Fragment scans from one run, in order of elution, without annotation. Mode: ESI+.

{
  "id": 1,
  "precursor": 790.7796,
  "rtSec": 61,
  "mz_array": [117.0889,447.2950,505.3324,549.3594,563.3705,607.4017,621.4199,651.4288,679.4675,709.4672,754.2529,754.5075,754.7612,787.2699,788.2995,788.5468,788.8093,790.7827],
  "intensity_array": [0.10,0.07,0.08,0.11,0.07,0.07,0.07,0.08,0.06,0.10,0.09,0.07,0.06,0.10,0.06,0.09,0.07,1.00]
}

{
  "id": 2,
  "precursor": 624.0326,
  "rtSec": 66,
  "mz_array": [331.9538,351.9588,393.9697,455.9852,477.9877,540.0061,541.0058,558.0191,622.0290],
  "intensity_array": [0.03,0.04,0.07,0.05,0.07,0.15,0.03,0.05,1.00]
}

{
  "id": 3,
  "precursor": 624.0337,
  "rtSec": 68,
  "mz_array": [331.9532,393.9686,413.9752,415.9736,475.9906,477.9917,540.0040,558.0127,622.0279,624.0381],
  "intensity_array": [0.05,0.07,0.04,0.03,0.06,0.04,0.15,0.07,1.00,0.04]
}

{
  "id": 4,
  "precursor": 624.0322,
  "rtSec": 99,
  "mz_array": [289.9427,331.9544,393.9705,413.9756,455.9887,475.9903,477.9874,540.0057,558.0127,622.0286],
  "intensity_array": [0.03,0.04,0.05,0.06,0.04,0.07,0.05,0.11,0.05,1.00]
}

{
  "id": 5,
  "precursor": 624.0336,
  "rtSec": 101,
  "mz_array": [331.9535,393.9706,413.9778,415.9711,475.9931,477.9882,540.0059,558.0135,622.0282],
  "intensity_array": [0.04,0.07,0.04,0.03,0.05,0.05,0.13,0.05,1.00]
}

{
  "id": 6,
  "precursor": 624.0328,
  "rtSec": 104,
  "mz_array": [331.9532,351.9587,393.9683,415.9766,455.9851,475.9927,477.9885,540.0066,558.0174,622.0286],
  "intensity_array": [0.04,0.04,0.09,0.03,0.08,0.04,0.08,0.12,0.06,1.00]
}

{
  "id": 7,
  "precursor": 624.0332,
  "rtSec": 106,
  "mz_array": [331.9560,393.9698,413.9783,455.9908,475.9905,477.9941,540.0036,558.0137,622.0290,624.0270],
  "intensity_array": [0.03,0.08,0.05,0.05,0.04,0.05,0.12,0.05,1.00,0.04]
}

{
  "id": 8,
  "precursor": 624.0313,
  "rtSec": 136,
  "mz_array": [289.9439,331.9536,351.9623,393.9689,415.9708,455.9850,475.9942,477.9866,540.0024,558.0136,622.0292],
  "intensity_array": [0.04,0.05,0.04,0.06,0.04,0.03,0.06,0.08,0.12,0.06,1.00]
}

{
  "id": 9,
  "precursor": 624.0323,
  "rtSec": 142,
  "mz_array": [331.9532,373.9662,393.9705,413.9774,415.9700,457.9819,475.9937,477.9898,495.9964,540.0047,558.0161,622.0281,624.0267],
  "intensity_array": [0.05,0.04,0.05,0.04,0.04,0.03,0.08,0.07,0.04,0.12,0.06,1.00,0.03]
}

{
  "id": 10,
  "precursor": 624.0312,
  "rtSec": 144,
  "mz_array": [329.9554,331.9540,393.9656,413.9755,455.9864,475.9940,477.9891,540.0038,558.0135,622.0289],
  "intensity_array": [0.03,0.03,0.05,0.04,0.04,0.06,0.06,0.11,0.05,1.00]
}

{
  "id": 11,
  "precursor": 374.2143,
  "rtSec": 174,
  "mz_array": [107.0479,117.0726,129.0679,153.0667,161.0411,166.0693,180.0473,190.0708,193.0844,203.0738,204.0828,208.1055,218.0992,220.0772,282.1330,324.1789,342.1870,374.2157],
  "intensity_array": [0.04,0.05,0.06,0.04,0.04,0.07,0.05,0.03,0.04,0.04,0.06,0.04,0.04,0.09,0.04,0.05,0.11,1.00]
}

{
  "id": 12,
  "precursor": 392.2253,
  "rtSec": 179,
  "mz_array": [97.0100,99.0254,105.0680,107.0457,117.0713,119.0851,131.0841,140.0516,145.1033,166.0714,245.1573,344.2036,358.2227,360.1947,374.2163,376.2298,390.2082,392.2256],
  "intensity_array": [0.10,0.04,0.06,0.04,0.05,0.07,0.05,0.04,0.04,0.03,0.03,0.03,0.05,0.05,0.11,0.21,0.04,1.00]
}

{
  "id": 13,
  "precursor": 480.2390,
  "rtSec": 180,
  "mz_array": [202.1181,247.1332,251.1253,252.1297,333.1270,369.2309,386.2436,412.2865,430.2957,448.3116,466.3122,478.3001,480.2397],
  "intensity_array": [0.06,0.04,1.00,0.26,0.03,0.03,0.04,0.07,0.06,0.03,0.04,0.04,0.18]
}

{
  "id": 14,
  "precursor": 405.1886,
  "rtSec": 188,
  "mz_array": [111.0240,115.0529,119.0869,128.0618,139.0564,140.0537,142.0776,145.0989,152.0530,163.0725,166.0693,221.1145,258.1322,358.2197,376.2300,377.2222,390.2458,405.1894],
  "intensity_array": [0.09,0.10,0.08,0.07,0.13,0.11,0.09,0.11,0.10,0.09,0.11,0.09,0.09,0.69,1.00,0.15,0.46,0.13]
}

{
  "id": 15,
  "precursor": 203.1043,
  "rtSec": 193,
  "mz_array": [120.7018,203.1034],
  "intensity_array": [0.04,1.00]
}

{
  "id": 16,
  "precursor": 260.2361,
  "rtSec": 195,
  "mz_array": [107.0846,108.0924,111.0436,121.0633,121.1011,135.1154,139.0775,140.0776,145.0981,147.0785,155.1095,163.1106,164.1143,181.1227,182.1255,203.1020,204.1075,248.1082],
  "intensity_array": [0.10,0.04,0.04,0.04,0.05,0.14,0.05,0.03,0.04,0.05,0.05,0.16,0.04,1.00,0.29,0.12,0.03,0.03]
}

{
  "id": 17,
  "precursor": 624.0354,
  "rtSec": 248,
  "mz_array": [269.9368,289.9420,291.9385,331.9529,353.9550,393.9713,415.9695,455.9835,475.9923,477.9871,540.0068,541.0026,558.0164,559.0209,622.0289,624.0328],
  "intensity_array": [0.03,0.05,0.03,0.07,0.03,0.04,0.05,0.08,0.08,0.10,0.17,0.03,0.04,0.04,1.00,0.04]
}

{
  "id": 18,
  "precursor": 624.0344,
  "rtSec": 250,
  "mz_array": [329.9573,331.9522,351.9583,393.9723,396.9577,413.9785,415.9718,455.9867,457.9813,475.9946,477.9872,540.0059,558.0109,622.0283,624.0285],
  "intensity_array": [0.03,0.06,0.07,0.06,0.03,0.05,0.05,0.05,0.03,0.05,0.07,0.11,0.04,1.00,0.05]
}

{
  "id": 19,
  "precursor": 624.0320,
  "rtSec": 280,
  "mz_array": [477.9918,540.0033,622.0294],
  "intensity_array": [0.05,0.11,1.00]
}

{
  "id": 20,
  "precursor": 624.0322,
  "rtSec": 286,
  "mz_array": [248.9804,269.9340,331.9536,393.9702,455.9867,475.9934,477.9874,540.0065,541.0016,558.0134,622.0283],
  "intensity_array": [0.03,0.03,0.05,0.05,0.06,0.07,0.08,0.12,0.05,0.05,1.00]
}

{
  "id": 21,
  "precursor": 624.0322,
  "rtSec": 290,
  "mz_array": [125.9948,204.9735,289.9470,331.9524,351.9623,352.9395,373.9691,393.9718,411.9734,413.9770,455.9876,475.9958,477.9889,540.0068,558.0168,622.0284,624.0294],
  "intensity_array": [0.04,0.03,0.04,0.05,0.03,0.03,0.04,0.08,0.03,0.05,0.06,0.04,0.11,0.29,0.07,1.00,0.04]
}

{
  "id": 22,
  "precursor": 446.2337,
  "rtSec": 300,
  "mz_array": [134.0570,268.1673,282.1877,336.2293,353.2358,366.2390,384.3379,446.2326],
  "intensity_array": [0.02,0.03,0.02,0.06,0.03,0.03,0.03,1.00]
}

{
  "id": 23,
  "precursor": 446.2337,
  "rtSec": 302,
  "mz_array": [120.0430,174.0884,188.1028,189.1119,255.1596,268.1649,284.1953,286.1696,336.2289,352.2221,366.2420,446.2335],
  "intensity_array": [0.01,0.03,0.03,0.02,0.02,0.03,0.02,0.01,0.07,0.02,0.02,1.00]
}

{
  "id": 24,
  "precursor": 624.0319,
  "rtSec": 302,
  "mz_array": [269.9344,329.9564,373.9668,393.9729,413.9765,455.9897,475.9933,477.9886,540.0048,558.0136,622.0273],
  "intensity_array": [0.03,0.03,0.03,0.05,0.03,0.04,0.05,0.06,0.14,0.05,1.00]
}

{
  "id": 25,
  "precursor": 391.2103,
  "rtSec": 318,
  "mz_array": [117.0672,129.0689,131.0853,143.0868,148.1114,152.0486,157.1039,159.0995,181.0818,181.1238,207.0972,229.1238,313.1365,331.1846,333.1993,376.2143],
  "intensity_array": [0.69,0.27,0.31,0.37,0.29,0.33,0.29,0.40,0.85,0.29,1.00,0.26,0.26,0.40,0.26,0.35]
}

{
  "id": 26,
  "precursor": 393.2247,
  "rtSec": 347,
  "mz_array": [117.0689,152.0516,166.0662,233.1137,249.1089,250.1140,263.1254,275.1253,391.1638,391.2142],
  "intensity_array": [0.04,0.07,0.04,0.04,1.00,0.09,0.06,0.14,0.06,0.08]
}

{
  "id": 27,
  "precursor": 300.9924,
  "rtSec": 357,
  "mz_array": [108.0033,109.0107,122.0086,135.0152,145.1001,165.9779,166.9822,167.9777,168.9795,225.0479,267.0086,268.0062,269.0155,299.2034,300.9922],
  "intensity_array": [0.03,0.03,0.04,0.03,0.03,0.77,0.23,0.08,0.03,0.03,0.03,0.03,0.03,0.03,1.00]
}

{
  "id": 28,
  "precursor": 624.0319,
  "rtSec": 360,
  "mz_array": [269.9346,353.9568,393.9732,413.9798,457.9837,477.9917,540.0068,558.0192,622.0298],
  "intensity_array": [0.03,0.03,0.04,0.04,0.03,0.04,0.12,0.04,1.00]
}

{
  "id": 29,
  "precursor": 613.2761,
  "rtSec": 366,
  "mz_array": [301.1409,302.1423,335.1242,335.1815,336.1275,337.1053,337.1324],
  "intensity_array": [0.29,0.11,1.00,0.04,0.27,0.06,0.05]
}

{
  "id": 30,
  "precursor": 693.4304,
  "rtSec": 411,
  "mz_array": [138.0698,181.0838,192.1146,232.1406,233.1151,234.1212,249.1083,261.1412,273.1451,341.2105,342.2112,357.2032,358.2080,359.2187,360.2228,361.2277,373.2322,693.4324],
  "intensity_array": [0.04,0.09,0.09,0.06,0.35,0.09,0.13,0.04,0.18,0.10,0.04,0.07,0.05,1.00,0.25,0.05,0.05,0.07]
}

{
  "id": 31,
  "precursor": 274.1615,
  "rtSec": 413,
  "mz_array": [103.0547,105.0702,165.0702,181.0877,182.0979,183.1001,196.1119,197.1190,274.1613],
  "intensity_array": [0.02,0.18,0.05,0.03,0.77,0.14,0.03,0.02,1.00]
}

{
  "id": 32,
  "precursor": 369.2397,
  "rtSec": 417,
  "mz_array": [121.0665,165.0674,166.0768,171.1151,177.0896,179.0860,243.0568,261.0707,293.2072,369.2394],
  "intensity_array": [0.05,0.10,0.20,0.06,0.10,0.05,0.07,0.09,0.08,1.00]
}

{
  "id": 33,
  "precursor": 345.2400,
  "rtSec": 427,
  "mz_array": [144.0942,169.0995,239.1799,327.2257,343.2197,345.2397],
  "intensity_array": [0.03,0.04,0.05,0.06,0.08,1.00]
}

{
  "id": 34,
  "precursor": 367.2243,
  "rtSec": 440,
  "mz_array": [157.0968,198.0657,309.2195,325.2201,365.1282,365.2676,367.2239],
  "intensity_array": [0.03,0.03,0.05,0.03,0.04,0.03,1.00]
}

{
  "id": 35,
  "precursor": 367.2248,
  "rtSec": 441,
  "mz_array": [145.1000,324.3264,347.2531,365.2663,367.2233],
  "intensity_array": [0.03,0.04,0.03,0.06,1.00]
}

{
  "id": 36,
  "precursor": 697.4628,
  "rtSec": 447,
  "mz_array": [181.0833,192.1107,215.1394,233.1147,234.1172,249.1091,273.1464,343.2246,344.2268,359.1842,359.2180,361.2357,362.2374,697.4615],
  "intensity_array": [0.09,0.04,0.07,0.10,0.04,0.14,0.10,0.10,0.09,0.06,0.04,1.00,0.21,0.06]
}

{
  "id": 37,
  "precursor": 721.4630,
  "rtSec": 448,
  "mz_array": [179.0676,203.1094,233.1143,249.1104,253.1574,259.1306,270.1620,273.1419,343.2232,361.2343,367.2256,381.2576,383.2172,385.1994,385.2355,386.2025,386.2379,721.4592],
  "intensity_array": [0.19,0.07,0.11,0.08,0.08,0.08,0.07,0.12,0.07,0.46,0.08,0.09,0.11,0.57,1.00,0.12,0.31,0.09]
}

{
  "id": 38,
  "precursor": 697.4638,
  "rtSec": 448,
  "mz_array": [137.0580,181.0835,194.0907,231.1387,233.1149,249.1095,273.1471,337.1003,343.2253,344.2250,359.1836,359.2185,360.2278,361.2355,361.3015,362.2378,697.4661],
  "intensity_array": [0.04,0.13,0.04,0.03,0.06,0.09,0.10,0.05,0.18,0.06,0.12,0.06,0.05,1.00,0.03,0.16,0.06]
}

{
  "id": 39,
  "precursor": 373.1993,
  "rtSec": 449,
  "mz_array": [117.0682,119.0856,371.1795,371.2565,373.1982],
  "intensity_array": [0.07,0.06,0.08,0.09,1.00]
}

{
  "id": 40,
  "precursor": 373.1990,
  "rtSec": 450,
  "mz_array": [129.0661,205.1219,251.1150,255.0558,311.2363,353.2688,371.2517,373.1996],
  "intensity_array": [0.02,0.02,0.01,0.02,0.01,0.01,0.04,1.00]
}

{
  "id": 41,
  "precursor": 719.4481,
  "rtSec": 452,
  "mz_array": [147.1149,209.1326,309.2202,310.2218,311.2233,361.2316,365.2654,367.2231,369.2388,370.2409,371.2473,373.1978,374.1978,375.2490,376.2523,381.2675,385.1961,385.2404],
  "intensity_array": [0.07,0.07,0.45,0.18,0.10,0.06,0.07,0.12,1.00,0.29,0.15,0.95,0.27,0.34,0.07,0.08,0.08,0.07]
}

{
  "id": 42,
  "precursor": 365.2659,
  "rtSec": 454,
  "mz_array": [119.0837,121.1021,147.0787,157.1074,205.1221,215.1770,267.2119,269.2279,287.2377,309.2167,326.2136,363.2502,365.2644],
  "intensity_array": [0.07,0.05,0.14,0.05,0.13,0.07,0.06,0.07,0.05,0.14,0.07,0.06,1.00]
}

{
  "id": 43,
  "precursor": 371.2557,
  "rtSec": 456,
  "mz_array": [224.0423,225.0453,251.0641,257.0214,258.0229],
  "intensity_array": [1.00,0.12,0.04,0.82,0.03]
}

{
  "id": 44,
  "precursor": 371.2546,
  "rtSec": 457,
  "mz_array": [224.0423,225.0464,239.0626,251.0641,257.0212,258.0231],
  "intensity_array": [1.00,0.10,0.03,0.04,0.79,0.04]
}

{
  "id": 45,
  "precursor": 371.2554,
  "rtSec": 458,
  "mz_array": [224.0414,225.0462,251.0644,257.0208],
  "intensity_array": [1.00,0.06,0.04,0.50]
}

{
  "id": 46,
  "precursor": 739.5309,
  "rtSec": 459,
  "mz_array": [259.1266,263.1984,277.2163,328.2119,343.2217,347.2589,349.2357,367.2231,377.1494,381.2593,382.2634,736.4069],
  "intensity_array": [0.08,0.19,0.06,0.06,0.12,0.05,0.08,0.07,0.05,1.00,0.18,0.06]
}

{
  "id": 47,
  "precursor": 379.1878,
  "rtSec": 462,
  "mz_array": [105.0709,143.0847,157.0981,179.0684,194.0977,226.0361,263.1982,277.2123,331.2237,345.2490,363.2440,377.0766,377.2138,379.1885],
  "intensity_array": [0.05,0.04,0.04,0.22,0.04,0.04,0.06,0.04,0.09,0.04,0.08,0.07,0.03,1.00]
}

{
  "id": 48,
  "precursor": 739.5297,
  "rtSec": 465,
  "mz_array": [179.0675,180.0703,331.2245,379.1894,380.1917,381.2612,382.2640,383.2631],
  "intensity_array": [0.41,0.04,0.07,0.13,0.04,1.00,0.22,0.04]
}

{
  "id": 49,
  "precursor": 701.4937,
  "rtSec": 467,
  "mz_array": [179.0686,233.1689,275.1601,276.1672,331.2268,343.2240,344.2270,344.2746,345.2379,346.2460,359.2127,361.2350,362.2427,363.2493,364.2532,381.2605,382.2620],
  "intensity_array": [0.17,0.03,0.23,0.06,0.06,1.00,0.27,0.04,0.17,0.04,0.04,0.04,0.05,0.61,0.13,0.35,0.07]
}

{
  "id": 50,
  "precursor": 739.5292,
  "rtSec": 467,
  "mz_array": [179.0684,331.2227,363.2466,381.2612,382.2645,383.2647],
  "intensity_array": [0.31,0.06,0.04,1.00,0.24,0.03]
}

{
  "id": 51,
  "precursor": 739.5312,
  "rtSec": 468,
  "mz_array": [179.0678,180.0715,331.2238,363.2473,381.2612,382.2635,383.2662],
  "intensity_array": [0.34,0.03,0.10,0.03,1.00,0.13,0.05]
}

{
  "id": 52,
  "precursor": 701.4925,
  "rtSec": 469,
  "mz_array": [175.1091,179.0690,235.1306,263.1545,275.1623,276.1645,331.2220,343.2240,344.2249,345.2386,346.2467,361.2296,362.2365,363.2508,364.2538,379.2419,381.2603,701.4915],
  "intensity_array": [0.07,0.11,0.11,0.07,0.24,0.07,0.07,1.00,0.21,0.45,0.12,0.15,0.07,0.68,0.14,0.07,0.26,0.11]
}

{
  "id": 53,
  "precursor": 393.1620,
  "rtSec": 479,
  "mz_array": [236.1028,391.1643,393.1616],
  "intensity_array": [0.12,1.00,0.47]
}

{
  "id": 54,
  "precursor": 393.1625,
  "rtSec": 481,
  "mz_array": [205.1255,236.1022,391.1650,393.1613],
  "intensity_array": [0.05,0.16,1.00,0.39]
}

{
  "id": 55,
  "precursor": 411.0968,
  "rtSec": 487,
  "mz_array": [109.0987,145.1038,178.0764,206.1297,232.0764,247.1345,357.2710,409.0991,409.1502,409.1911,411.0958],
  "intensity_array": [0.03,0.05,0.04,0.03,0.03,0.05,0.03,0.66,0.06,0.03,1.00]
}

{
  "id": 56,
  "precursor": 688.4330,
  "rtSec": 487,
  "mz_array": [232.0735,250.0859,272.0629,301.1457,325.2076,325.2659,327.2304,328.2356,329.2398,345.2443,346.2409,365.2606,381.2569,384.1926,385.1973,387.2093,402.2034,686.3140],
  "intensity_array": [0.07,0.06,0.07,0.10,0.17,0.23,0.28,0.10,0.10,0.19,0.08,0.07,0.07,1.00,0.31,0.08,0.07,0.09]
}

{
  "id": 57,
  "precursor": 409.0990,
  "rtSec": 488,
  "mz_array": [105.0676,117.0682,131.0878,133.1002,146.1032,204.1425,409.0988],
  "intensity_array": [0.02,0.03,0.03,0.03,0.02,0.02,1.00]
}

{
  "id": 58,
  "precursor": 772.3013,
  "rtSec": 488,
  "mz_array": [191.1065,272.0660,344.2606,376.2020,384.1929,385.1937,387.2161,387.2552,388.2148,395.2391,409.0985,410.1027,411.0959,412.0968,413.1018,413.2640,414.2632,769.4960],
  "intensity_array": [0.05,0.09,0.08,0.06,0.46,0.15,0.07,0.08,0.07,0.06,0.99,0.14,1.00,0.21,0.06,0.17,0.05,0.05]
}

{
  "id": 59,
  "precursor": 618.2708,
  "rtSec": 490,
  "mz_array": [172.0959,228.9280,245.9318,254.1035,262.1800,289.9355,327.9599,331.9533,351.9548,353.9513,366.2446,387.2194,393.9691,400.2146,475.9894,540.0032,558.0129,618.2731],
  "intensity_array": [0.30,0.27,0.57,1.00,0.25,0.31,0.26,0.28,0.42,0.36,0.33,0.37,0.37,0.28,0.46,0.95,0.70,0.70]
}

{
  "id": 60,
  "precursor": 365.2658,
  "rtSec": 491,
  "mz_array": [135.1169,178.0703,204.0771,232.0806,233.0802,251.0889,259.2399,275.1626,277.1802,327.2266,363.2512,365.2657],
  "intensity_array": [0.04,0.05,0.05,0.05,0.11,0.13,0.06,0.04,0.04,0.08,0.28,1.00]
}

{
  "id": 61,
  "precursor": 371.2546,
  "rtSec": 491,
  "mz_array": [143.0814,199.0404,224.0395,225.0447,239.0622,257.0186,309.2155,355.2583,369.2368,369.2979,371.2567],
  "intensity_array": [0.09,0.10,1.00,0.11,0.12,0.59,0.24,0.21,0.35,0.23,0.40]
}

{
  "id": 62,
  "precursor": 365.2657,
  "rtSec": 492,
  "mz_array": [109.1012,147.0850,179.0774,205.0863,205.1236,233.0759,250.0840,251.0866,309.1569,327.2262,363.2504,365.2661],
  "intensity_array": [0.05,0.04,0.05,0.05,0.06,0.08,0.08,0.12,0.05,0.13,0.13,1.00]
}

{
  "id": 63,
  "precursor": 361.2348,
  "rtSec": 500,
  "mz_array": [105.0323,109.1023,121.1020,131.0822,164.0524,177.0708,179.0703,204.0765,231.1663,232.0759,233.0805,250.0862,251.0911,275.1638,301.2091,309.2816,359.2245,361.2342],
  "intensity_array": [0.08,0.14,0.05,0.08,0.06,0.05,0.08,0.17,0.06,0.43,0.07,0.25,0.06,0.07,0.11,0.10,0.16,1.00]
}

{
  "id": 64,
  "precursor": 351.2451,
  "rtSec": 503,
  "mz_array": [205.1600,289.2110,311.2344,349.2341,351.2430],
  "intensity_array": [0.06,0.14,0.08,1.00,0.07]
}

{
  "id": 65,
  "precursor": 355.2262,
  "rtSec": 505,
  "mz_array": [97.0087,129.0708,133.0950,149.0309,150.0403,152.0564,162.0364,163.0489,164.0517,166.0623,178.0690,179.0761,190.0717,192.0768,326.1937,353.2469,355.2262],
  "intensity_array": [0.12,0.08,0.05,0.10,0.05,0.06,0.06,0.10,0.25,0.04,1.00,0.23,0.09,0.04,0.28,0.04,0.18]
}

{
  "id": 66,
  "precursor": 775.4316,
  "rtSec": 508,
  "mz_array": [143.0827,161.1129,165.1283,173.1180,175.1353,219.1544,259.1253,331.2270,397.3011,399.2101,400.2136,401.2158,535.3414,695.4557,723.4824],
  "intensity_array": [0.05,0.09,0.11,0.06,0.06,0.06,0.06,0.10,0.06,1.00,0.22,0.10,0.07,0.07,0.06]
}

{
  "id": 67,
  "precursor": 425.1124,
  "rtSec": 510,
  "mz_array": [384.1880,423.1133,425.1121],
  "intensity_array": [0.04,0.68,1.00]
}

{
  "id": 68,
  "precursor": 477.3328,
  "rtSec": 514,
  "mz_array": [241.1276,257.1500,258.1645,400.2186,475.3173,477.3334],
  "intensity_array": [0.03,0.11,0.05,0.04,0.04,1.00]
}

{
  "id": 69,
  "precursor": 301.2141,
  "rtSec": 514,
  "mz_array": [189.1662,258.2873,301.2150],
  "intensity_array": [0.05,0.04,1.00]
}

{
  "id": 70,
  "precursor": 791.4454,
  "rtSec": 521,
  "mz_array": [157.1017,198.9765,219.1574,231.1611,354.2380,366.2390,367.2433,368.2043,398.2118,399.2166,400.2205,415.2131,416.2223,417.2263,418.2213,448.1899,789.4667,791.4456],
  "intensity_array": [0.09,0.09,0.09,0.09,0.08,0.10,0.09,0.09,0.31,0.10,0.08,0.08,1.00,0.23,0.13,0.18,0.10,0.82]
}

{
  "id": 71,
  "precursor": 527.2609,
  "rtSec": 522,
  "mz_array": [159.1003,228.1869,371.2206,397.2650,399.1685,525.3568,527.2607],
  "intensity_array": [0.10,0.05,0.07,0.10,0.06,0.07,1.00]
}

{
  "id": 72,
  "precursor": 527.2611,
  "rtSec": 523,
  "mz_array": [97.0997,165.0901,245.1530,397.2704,525.3491,527.2604],
  "intensity_array": [0.07,0.04,0.05,0.14,0.10,1.00]
}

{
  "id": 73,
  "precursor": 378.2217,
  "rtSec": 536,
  "mz_array": [103.0522,105.0695,106.0721,156.1391,180.0802,181.0840,182.0979,183.0997,196.1146,258.1259,274.1555,275.1675,299.1572,300.1773,301.2187,378.2203],
  "intensity_array": [0.03,0.21,0.02,0.02,0.06,0.04,0.41,0.07,0.10,0.03,0.06,0.04,0.02,0.03,0.03,1.00]
}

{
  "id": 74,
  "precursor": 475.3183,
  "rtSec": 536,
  "mz_array": [187.0726,188.0773,197.0968,243.1358,244.1396,475.3179],
  "intensity_array": [0.10,0.05,0.09,0.43,0.12,1.00]
}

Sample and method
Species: Cyanobacteria
Mass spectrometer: maXis
Title: Cyanobacteria Plate 32 33 34
